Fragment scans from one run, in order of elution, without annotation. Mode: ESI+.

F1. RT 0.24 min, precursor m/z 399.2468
59.062	54
59.070	19
199.067	19
299.148	19
354.907	19
399.244	100
399.250	73

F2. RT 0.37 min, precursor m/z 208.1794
124.089	15
166.138	20
208.176	100
208.182	90

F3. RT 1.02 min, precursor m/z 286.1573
173.061	11
201.045	18
201.051	40
201.057	29
286.154	100

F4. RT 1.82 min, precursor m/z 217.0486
98.973	15
98.975	15
111.116	10
158.008	100
158.013	90
173.076	10
175.990	15
217.046	65
217.052	30

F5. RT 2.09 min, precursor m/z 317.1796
84.083	5
256.959	20
256.966	25
300.293	15
317.180	100

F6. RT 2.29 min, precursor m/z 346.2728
59.059	5
83.081	5
201.007	11
227.054	5
227.174	5
244.982	5
252.986	5
253.002	5
255.164	5
257.977	5
328.994	11
329.170	5
329.211	5
329.332	5
346.272	100
346.277	72

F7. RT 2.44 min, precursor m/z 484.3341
133.086	5
185.077	9
467.301	9
467.359	9
484.331	100
484.341	81

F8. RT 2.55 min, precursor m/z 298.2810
84.086	9
211.105	9
240.170	9
248.242	33
256.156	5
256.943	5
256.957	14
256.966	14
266.246	9
266.258	19
266.262	14
298.281	100

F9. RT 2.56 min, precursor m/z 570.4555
177.109	4
371.226	8
553.415	8
553.428	12
570.449	76
570.459	100

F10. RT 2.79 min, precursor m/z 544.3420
59.059	5
59.063	10
424.188	5
438.898	10
442.921	5
459.190	5
544.337	100

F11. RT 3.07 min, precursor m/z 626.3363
463.220	9
544.328	24
544.341	19
544.351	14
566.322	9
626.330	91
626.344	100

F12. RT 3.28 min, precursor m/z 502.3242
88.123	3
104.123	3
441.893	3
443.242	3
443.248	5
458.264	3
461.148	3
461.167	5
471.651	3
480.247	3
480.356	8
502.321	74
502.328	100

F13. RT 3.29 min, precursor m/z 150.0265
65.042	2
66.046	2
93.034	2
93.060	2
94.035	2
104.047	2
108.058	2
108.079	2
121.027	2
122.030	6
122.035	6
150.025	100
150.028	54

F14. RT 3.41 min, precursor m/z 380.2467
102.129	16
321.208	46
321.218	27
337.162	5
339.184	11
363.303	5
380.247	100

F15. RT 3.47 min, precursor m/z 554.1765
355.077	19
371.087	43
371.092	62
371.103	91
371.111	62
371.120	24
519.132	19
537.129	14
554.175	100
554.182	76

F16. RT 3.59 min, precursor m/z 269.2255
57.036	5
119.088	10
147.115	10
159.116	10
175.142	10
186.996	10
201.166	10
213.163	20
227.103	5
227.171	5
232.873	5
233.044	5
233.150	5
239.177	5
241.158	5
269.223	100
269.228	70

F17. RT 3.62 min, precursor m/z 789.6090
89.055	5
665.804	5
670.175	5
685.855	5
694.511	5
727.348	5
727.775	10
727.958	5
728.041	5
729.456	5
729.956	5
789.605	53
789.617	100

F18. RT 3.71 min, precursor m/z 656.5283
124.079	4
656.525	100
656.536	50

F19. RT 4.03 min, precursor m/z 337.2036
59.064	82
252.176	8
279.089	12
337.202	38
337.207	100

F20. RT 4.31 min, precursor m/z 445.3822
59.064	23
59.078	8
341.031	8
445.378	100
445.384	54

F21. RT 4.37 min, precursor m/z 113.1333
56.059	50
57.036	50
58.078	50
59.065	50
65.042	50
69.032	50
69.038	50
69.044	50
70.064	100
71.083	50
77.057	50
83.058	50
84.085	50
84.997	50

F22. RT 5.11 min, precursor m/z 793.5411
749.945	8
793.536	75
793.552	100

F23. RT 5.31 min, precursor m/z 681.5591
673.485	18
681.558	100
681.565	100

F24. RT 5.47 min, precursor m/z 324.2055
205.086	28
279.154	44
279.169	44
282.153	28
324.206	100

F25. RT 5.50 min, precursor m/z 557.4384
59.063	5
436.770	10
548.899	10
549.389	10
557.433	84
557.443	100

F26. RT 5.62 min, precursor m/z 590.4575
382.921	6
425.160	6
450.862	6
475.410	6
486.880	6
502.903	6
505.895	6
509.008	6
528.902	6
530.157	6
573.393	11
590.455	100
590.461	71

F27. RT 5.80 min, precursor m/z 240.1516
58.070	16
127.089	67
180.973	51
180.984	33
198.896	16
199.135	16
204.183	16
212.174	16
219.970	16
221.938	16
222.184	16
223.048	16
223.112	16
223.143	16
240.150	100
240.155	84

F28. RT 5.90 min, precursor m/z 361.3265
82.942	5
144.924	5
164.053	5
214.963	5
258.910	5
259.154	5
259.948	5
260.148	5
261.164	5
271.011	5
278.157	5
278.984	5
279.303	5
301.000	5
301.059	5
301.143	5
315.213	5
317.205	5
361.327	100

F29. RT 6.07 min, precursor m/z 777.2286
371.095	10
446.130	10
733.067	10
733.167	10
742.200	15
777.219	100
777.231	95

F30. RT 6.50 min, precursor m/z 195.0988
67.030	24
88.109	24
89.059	100
120.039	24
133.080	49
133.090	49

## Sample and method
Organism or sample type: Homo sapiens
Preparation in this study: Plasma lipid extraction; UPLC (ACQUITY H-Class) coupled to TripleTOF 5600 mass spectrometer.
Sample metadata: material: plasma
Title: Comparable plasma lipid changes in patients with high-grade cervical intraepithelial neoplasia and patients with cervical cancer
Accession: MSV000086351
